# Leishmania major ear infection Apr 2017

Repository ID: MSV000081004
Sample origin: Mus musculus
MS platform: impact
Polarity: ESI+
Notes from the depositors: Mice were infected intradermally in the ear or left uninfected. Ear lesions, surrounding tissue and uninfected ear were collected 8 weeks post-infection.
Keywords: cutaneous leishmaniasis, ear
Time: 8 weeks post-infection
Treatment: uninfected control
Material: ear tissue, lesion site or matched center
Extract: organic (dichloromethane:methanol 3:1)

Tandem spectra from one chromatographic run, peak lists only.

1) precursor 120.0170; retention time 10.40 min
# +++ [above 30% of base peak]
78.9910, 97.0010
# ++ [5-30%]
89.0106, 91.9685, 94.9980, 96.9453, 104.0022, 105.0090, 105.0293, 105.9979, 106.0392, 115.0109, 120.0205

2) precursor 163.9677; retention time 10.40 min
# +++ [above 30% of base peak]
84.9666, 133.9831, 142.9878
# ++ [5-30%]
74.9607, 77.0138, 83.9349, 90.9530, 102.9743, 104.0003, 105.0487, 113.9654, 115.0147, 120.9874, 124.9795, 130.0357, 134.9831, 135.9504, 143.9910, 146.0620, 146.9568, 152.9538, 156.0870

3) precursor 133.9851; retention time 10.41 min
# +++ [above 30% of base peak]
104.0024, 133.9852
# ++ [5-30%]
74.9446, 79.0058, 92.9529, 97.0128, 104.9169, 105.0620, 109.0306, 112.0351, 116.9382, 116.9478, 118.9868, 124.0277, 124.9557

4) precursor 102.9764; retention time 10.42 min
# +++ [above 30% of base peak]
79.0252, 88.0292
# ++ [5-30%]
77.0261, 78.9765, 84.9666, 86.0279, 97.0344, 102.9749

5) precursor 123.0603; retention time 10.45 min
# +++ [above 30% of base peak]
80.0570, 123.0608
# ++ [5-30%]
78.0418, 83.0424, 84.9661, 86.0299, 90.9546, 96.0479, 97.0043, 97.9746, 98.9538, 98.9964, 99.9531, 104.0019, 109.9508, 112.9673, 115.0138, 115.9709

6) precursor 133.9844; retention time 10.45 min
# +++ [above 30% of base peak]
79.0034, 85.9914, 87.1068, 92.9535, 97.0156, 106.0689, 107.0013, 107.0509, 113.0088, 116.9139, 116.9344, 126.9752, 133.9808
# ++ [5-30%]
97.0917, 124.9777

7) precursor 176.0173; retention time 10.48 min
# +++ [above 30% of base peak]
79.0041, 84.9644, 90.9549, 97.0133, 114.9751, 120.0301, 125.0107, 138.9585, 156.9695, 158.9734
# ++ [5-30%]
88.9643, 88.9985, 92.9093, 107.0000, 111.0219, 134.9499, 148.0005, 149.0275, 152.9541, 164.9832, 170.9662, 173.9941

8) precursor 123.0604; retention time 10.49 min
# +++ [above 30% of base peak]
80.0562, 123.0599
# ++ [5-30%]
78.0401, 84.9593, 88.0310, 96.0211, 96.0523, 97.0147, 99.0019, 99.9506, 102.9779, 103.9991, 105.0007, 105.0451, 117.9650, 121.0418
# + [below 5%]
98.9577

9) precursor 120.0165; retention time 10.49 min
# +++ [above 30% of base peak]
97.0023
# ++ [5-30%]
78.9912, 79.9966, 84.9661, 86.0262, 96.1239, 114.9918, 115.0111

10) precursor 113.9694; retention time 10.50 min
# +++ [above 30% of base peak]
90.9529
# ++ [5-30%]
79.0254, 84.0203, 90.0106, 91.9549, 97.0644, 99.0117, 100.9471, 108.9621, 110.9770, 113.9707

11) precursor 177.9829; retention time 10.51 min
# +++ [above 30% of base peak]
76.9360, 84.9646, 86.0064, 90.9580, 92.9545, 104.0563, 108.9381, 125.9671, 127.0044, 135.0054, 135.9491, 136.9535, 138.9920, 146.9687, 148.9859, 151.0561, 152.9581, 158.9741, 161.0082, 166.9898, 167.0243, 174.9885

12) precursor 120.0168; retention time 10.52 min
# +++ [above 30% of base peak]
97.0008
# ++ [5-30%]
78.9996, 87.0262, 97.0343, 98.0003, 103.0593, 115.0061, 117.0070
